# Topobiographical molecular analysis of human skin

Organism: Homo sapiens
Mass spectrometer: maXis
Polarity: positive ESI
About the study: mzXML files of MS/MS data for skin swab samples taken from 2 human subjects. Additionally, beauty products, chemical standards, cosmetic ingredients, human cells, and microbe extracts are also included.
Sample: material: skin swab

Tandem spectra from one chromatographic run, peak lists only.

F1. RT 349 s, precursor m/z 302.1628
165.0847 / 45
164.0783 / 160
163.0751 / 999
106.0362 / 38
105.0326 / 272

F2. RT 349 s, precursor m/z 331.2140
313.2703 / 41
278.1313 / 44
271.0579 / 41
231.2139 / 39
201.1067 / 39
150.0628 / 120
149.0596 / 999
121.1012 / 41
106.0354 / 52
105.0339 / 252

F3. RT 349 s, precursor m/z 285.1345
283.2176 / 93
229.2200 / 114
229.1207 / 114
185.0620 / 118
177.1665 / 89
164.0782 / 179
163.0751 / 999
145.0704 / 114
109.1028 / 102
105.0332 / 467

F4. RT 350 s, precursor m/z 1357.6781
1354.6418 / 383
1299.5824 / 492
1298.5491 / 562
1297.5490 / 880
1239.5298 / 405
1238.5310 / 583
1237.5311 / 999
1178.5045 / 427
1177.5104 / 745
937.4135 / 389

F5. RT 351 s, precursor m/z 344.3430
342.2147 / 79
341.6742 / 76
309.2105 / 82
283.2639 / 223
256.1783 / 99
164.0789 / 192
163.0754 / 999
119.0404 / 93
106.0377 / 119
105.0338 / 691

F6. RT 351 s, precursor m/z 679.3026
677.4163 / 55
677.3751 / 52
676.4188 / 52
663.4280 / 53
529.2326 / 71
366.1392 / 243
365.1364 / 999
338.1071 / 168
337.1050 / 420
135.1202 / 81

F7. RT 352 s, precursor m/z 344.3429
327.2040 / 47
299.0999 / 47
283.2604 / 120
271.2185 / 59
164.0778 / 136
163.0754 / 999
107.0887 / 57
106.0872 / 95
106.0389 / 71
105.0338 / 495

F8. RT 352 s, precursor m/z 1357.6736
1354.6075 / 348
1299.5901 / 407
1298.5471 / 958
1297.5450 / 952
1239.5376 / 360
1238.5238 / 505
1237.5143 / 999
1177.4996 / 517
1117.4750 / 645
997.4304 / 302

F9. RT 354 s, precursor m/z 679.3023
367.1434 / 82
366.1386 / 164
365.1360 / 999
338.1081 / 158
337.1043 / 809

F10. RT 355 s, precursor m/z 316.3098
314.3416 / 84
314.2875 / 65
298.2735 / 101
256.2406 / 91
255.2320 / 460
150.0635 / 171
149.0594 / 999
107.0882 / 70
106.0866 / 826
105.0330 / 403

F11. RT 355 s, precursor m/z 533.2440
521.1499 / 34
504.1395 / 98
503.1378 / 218
399.1109 / 43
363.1310 / 132
362.1283 / 999
163.0757 / 110
105.0336 / 178

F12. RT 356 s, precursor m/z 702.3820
365.1359 / 999
344.1591 / 39
343.1547 / 168
164.0782 / 42
163.0757 / 359
105.0331 / 124

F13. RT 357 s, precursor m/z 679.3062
366.1395 / 142
365.1363 / 668
339.1112 / 36
338.1086 / 190
337.1045 / 999

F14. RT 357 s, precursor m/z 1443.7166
1439.6536 / 344
1385.5946 / 243
1384.5779 / 560
1383.5804 / 999
1325.5645 / 317
1324.5684 / 582
1323.5557 / 492
1264.5343 / 259
1083.5021 / 238
701.3633 / 301

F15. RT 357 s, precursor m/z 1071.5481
951.4089 / 661
891.3952 / 999
831.3688 / 907
771.3587 / 983
651.3228 / 753
390.2536 / 661
389.2479 / 707
207.1204 / 676
145.1016 / 799
131.0856 / 707

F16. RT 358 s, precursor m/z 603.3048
601.3721 / 117
601.3351 / 124
424.3415 / 144
367.1464 / 132
366.1408 / 424
365.1360 / 999
337.1089 / 117
295.6951 / 113
261.1100 / 863
211.1076 / 136

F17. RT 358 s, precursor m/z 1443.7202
1439.6499 / 339
1385.6171 / 295
1384.5891 / 717
1383.5670 / 865
1324.5568 / 455
1323.5632 / 999
1263.5334 / 500
1203.5206 / 282
1084.4724 / 256
227.1401 / 218

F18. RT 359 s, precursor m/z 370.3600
350.1865 / 248
310.2805 / 314
309.2759 / 999
279.2379 / 256
183.1352 / 570
165.1284 / 413
163.0750 / 429
141.1283 / 355
106.0868 / 503
85.9240 / 248

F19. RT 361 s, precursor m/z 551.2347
385.1287 / 34
341.0999 / 122
194.0894 / 34
193.0860 / 519
150.0638 / 127
149.0594 / 999
106.0359 / 52
105.0336 / 237

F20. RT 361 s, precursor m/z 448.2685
404.2270 / 58
367.1482 / 54
349.3091 / 54
303.1603 / 64
163.0749 / 999
162.9589 / 52
149.0598 / 470
121.0642 / 79
106.0372 / 54
105.0336 / 302

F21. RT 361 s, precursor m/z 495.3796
493.3462 / 131
493.2968 / 135
489.8114 / 238
489.3020 / 226
487.3266 / 472
486.8243 / 999
481.3829 / 174
430.7625 / 194
383.3033 / 159
277.2198 / 151

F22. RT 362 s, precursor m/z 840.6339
824.5351 / 730
823.5372 / 730
278.2147 / 538
243.1767 / 557
233.1891 / 999
226.1244 / 538
220.0281 / 576
137.0593 / 538
133.0858 / 941
121.0681 / 941

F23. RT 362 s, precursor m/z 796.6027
794.4644 / 467
780.5191 / 623
779.5144 / 999
443.7174 / 324
393.2383 / 350
233.1861 / 584
149.1344 / 584
147.0786 / 882
135.0810 / 571
129.0662 / 389

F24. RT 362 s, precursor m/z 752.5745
749.3840 / 269
736.4907 / 253
735.4863 / 999
365.1292 / 253
314.8686 / 246
263.0755 / 238
233.1893 / 546
186.0859 / 292
163.0750 / 246
95.0472 / 223

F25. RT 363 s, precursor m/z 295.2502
278.2237 / 185
277.2155 / 751
235.1691 / 178
195.1343 / 124
180.1478 / 191
179.1432 / 999
151.1117 / 267
135.1162 / 207
121.1007 / 172
107.0882 / 162

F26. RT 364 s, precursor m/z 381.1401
328.0565 / 160
317.0091 / 224
316.0054 / 139
311.0535 / 166
310.0493 / 224
270.0204 / 221
252.0047 / 292
164.0787 / 153
163.0756 / 510
105.0334 / 999

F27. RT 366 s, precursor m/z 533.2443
503.1381 / 89
399.1117 / 55
381.1010 / 46
363.1308 / 116
362.1291 / 999
163.0760 / 53
105.0336 / 89

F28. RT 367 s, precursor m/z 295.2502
278.2186 / 274
277.2165 / 999
249.2208 / 170
231.2119 / 289
175.1486 / 134
153.0903 / 130
152.1153 / 160
151.1121 / 387
133.1025 / 133
121.1027 / 113

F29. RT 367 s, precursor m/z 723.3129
383.1104 / 107
382.1123 / 261
381.1102 / 999

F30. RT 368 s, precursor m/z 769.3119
445.1169 / 317
431.1077 / 113
428.1154 / 218
427.1082 / 999
423.2386 / 116
295.0977 / 134
277.0851 / 127
179.0028 / 141
163.0776 / 239
105.0341 / 151
